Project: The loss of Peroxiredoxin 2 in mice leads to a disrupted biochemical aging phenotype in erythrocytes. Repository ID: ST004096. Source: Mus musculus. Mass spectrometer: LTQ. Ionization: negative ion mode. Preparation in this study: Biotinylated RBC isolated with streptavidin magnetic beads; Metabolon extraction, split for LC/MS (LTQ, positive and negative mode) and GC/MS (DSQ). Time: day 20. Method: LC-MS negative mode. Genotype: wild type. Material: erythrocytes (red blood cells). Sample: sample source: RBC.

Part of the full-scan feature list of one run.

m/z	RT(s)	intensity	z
651.6	41	1.8e4	-
443.9	41	1.8e4	-
532.7	41	1.8e4	-
619.5	41	1.7e4	-
693.3	41	1.7e4	-
563.6	41	1.7e4	-
568.6	41	1.7e4	-
411.9	41	1.7e4	-
600.8	41	1.7e4	-
439.8	41	1.7e4	-
543.8	41	1.7e4	-
478.1	41	1.7e4	-
502.5	41	1.7e4	-
519.7	41	1.6e4	-
288.8	41	1.6e4	-
499.8	41	1.5e4	-
609.8	41	1.5e4	-
586.4	41	1.5e4	-
602.7	41	1.5e4	-
680.3	41	1.5e4	-
445.7	41	1.5e4	-
346.2	41	1.5e4	-
606.6	41	1.5e4	-
601.7	41	1.4e4	-
603.9	41	1.4e4	-
621.7	41	1.4e4	-
624.6	41	1.4e4	-
495.7	41	1.4e4	-
503.3	41	1.4e4	-
487.8	41	1.4e4	-
631.3	41	1.3e4	-
590.3	41	1.3e4	-
447.6	41	1.3e4	-
595.6	41	1.3e4	-
585.3	41	1.3e4	-
702.5	41	1.3e4	-
256.8	41	1.3e4	-
652.4	41	1.2e4	-
161.0	42	3.3e5	1
212.8	42	5.6e4	1
534.4	42	3.4e4	-
360.6	42	2.8e4	-
475.7	42	2.8e4	-
485.6	42	2.4e4	-
545.0	42	2.4e4	1
540.6	42	2.3e4	-
538.8	42	2.2e4	-
535.6	42	2.1e4	-
468.6	42	2.1e4	-
500.6	42	2.1e4	-
493.8	42	2.0e4	-
591.3	42	2.0e4	-
537.7	42	2.0e4	-
700.1	42	2.0e4	-
510.5	42	1.9e4	-
426.1	42	1.9e4	-
596.1	42	1.7e4	-
520.7	42	1.7e4	-
675.8	42	1.7e4	-
703.6	42	1.7e4	1
711.9	42	1.7e4	-
656.3	42	1.6e4	-
189.1	42	1.6e4	-
413.7	42	1.6e4	-
661.5	42	1.5e4	-
478.6	42	1.5e4	-
427.7	42	1.5e4	-
628.5	42	1.5e4	-
497.6	42	1.5e4	-
699.4	42	1.5e4	-
527.7	42	1.5e4	-
571.7	42	1.5e4	-
382.0	42	1.5e4	-
584.4	42	1.4e4	-
616.6	42	1.3e4	-
579.9	42	1.3e4	-
589.3	42	1.2e4	-
676.7	42	1.2e4	-
453.6	42	4.5e4	1
222.1	42	3.2e4	-
368.9	42	3.0e4	-
434.0	42	2.8e4	-
452.6	42	2.7e4	-
553.7	42	2.5e4	-
407.7	42	2.4e4	-
555.7	42	2.3e4	-
491.8	42	2.3e4	-
577.6	42	2.3e4	-
559.8	42	2.1e4	-
574.5	42	2.0e4	-
686.5	42	2.0e4	-
455.8	42	2.0e4	-
504.1	42	1.9e4	-
646.7	42	1.9e4	-
653.6	42	1.8e4	-
650.0	42	1.8e4	-
564.1	42	1.8e4	-
708.6	42	1.7e4	-
542.7	42	1.7e4	-
678.3	42	1.7e4	-
610.5	42	1.7e4	-
713.4	42	1.6e4	-
675.4	42	1.6e4	-
539.8	42	1.5e4	-
670.2	42	1.4e4	-
662.3	42	1.4e4	-
635.9	42	1.4e4	-
795.5	42	1.3e4	-
186.1	42	1.4e6	1
150.9	42	2.4e5	1
372.2	42	5.1e4	-
184.3	42	4.7e4	-
229.9	42	4.6e4	-
252.0	42	3.4e4	1
124.1	42	3.1e4	-
231.1	42	2.9e4	-
276.1	42	2.8e4	1
179.1	42	2.8e4	-
456.8	42	2.4e4	-
323.9	42	2.2e4	-
370.8	42	2.0e4	-
224.1	42	1.9e4	-
434.8	42	1.8e4	1
313.8	42	1.8e4	-
507.7	42	1.7e4	-
607.7	42	1.6e4	-
721.3	42	1.6e4	-
569.4	42	1.5e4	-
640.6	42	1.5e4	-
437.7	42	1.5e4	-
167.2	42	1.5e4	-
742.1	42	1.3e4	-
429.6	42	1.3e4	-
208.1	42	1.3e4	-
766.8	42	1.3e4	-
330.0	42	1.2e4	-
185.3	43	2.6e5	-
269.9	43	2.1e5	1
285.9	43	1.4e5	1
232.1	43	1.1e5	1
373.1	43	7.6e4	1
411.0	43	6.3e4	-
307.9	43	5.5e4	-
353.8	43	4.2e4	-
395.1	43	4.1e4	-
268.0	43	3.5e4	-
469.6	43	3.4e4	-
494.8	43	3.3e4	-
292.0	43	3.3e4	-
578.7	43	3.0e4	-
575.6	43	2.9e4	1
594.7	43	2.9e4	-
375.6	43	2.4e4	-
183.2	43	2.1e4	-
510.8	43	1.9e4	1
807.3	43	1.9e4	1
734.9	43	1.8e4	1
331.8	43	1.7e4	-
753.1	43	1.7e4	-
600.1	43	1.6e4	-
598.9	43	1.6e4	-
660.4	43	1.5e4	-
637.6	43	1.5e4	-
541.5	43	1.4e4	-
617.9	43	1.3e4	-
269.2	43	5.0e4	-
369.8	43	4.4e4	-
391.8	43	2.7e4	-
385.8	43	2.4e4	-
284.7	43	2.0e4	-
514.7	43	1.6e4	-
591.8	43	1.5e4	-
761.4	43	1.5e4	-
684.6	43	1.4e4	-
620.9	43	1.2e4	-
285.2	44	2.8e4	-
328.1	46	4.8e4	-
344.1	46	3.7e4	-
154.1	46	1.8e4	-
152.9	46	1.4e4	-
306.1	46	5.6e5	1
355.1	46	4.0e4	1
130.2	46	2.0e4	-
612.7	46	1.4e4	1
346.1	48	7.7e4	1
107.0	49	1.1e5	-
122.4	49	2.9e4	-
228.0	49	5.4e4	-
113.1	50	1.3e4	-
288.1	54	5.1e4	1
151.1	66	3.3e5	1
302.8	66	1.3e4	1
455.0	73	3.6e4	1
168.0	74	7.3e4	1
229.8	74	1.5e4	1
135.0	75	3.0e4	-
661.8	79	7.6e5	1
218.1	84	3.7e4	1
133.2	84	8.0e5	1
194.8	84	2.9e4	1
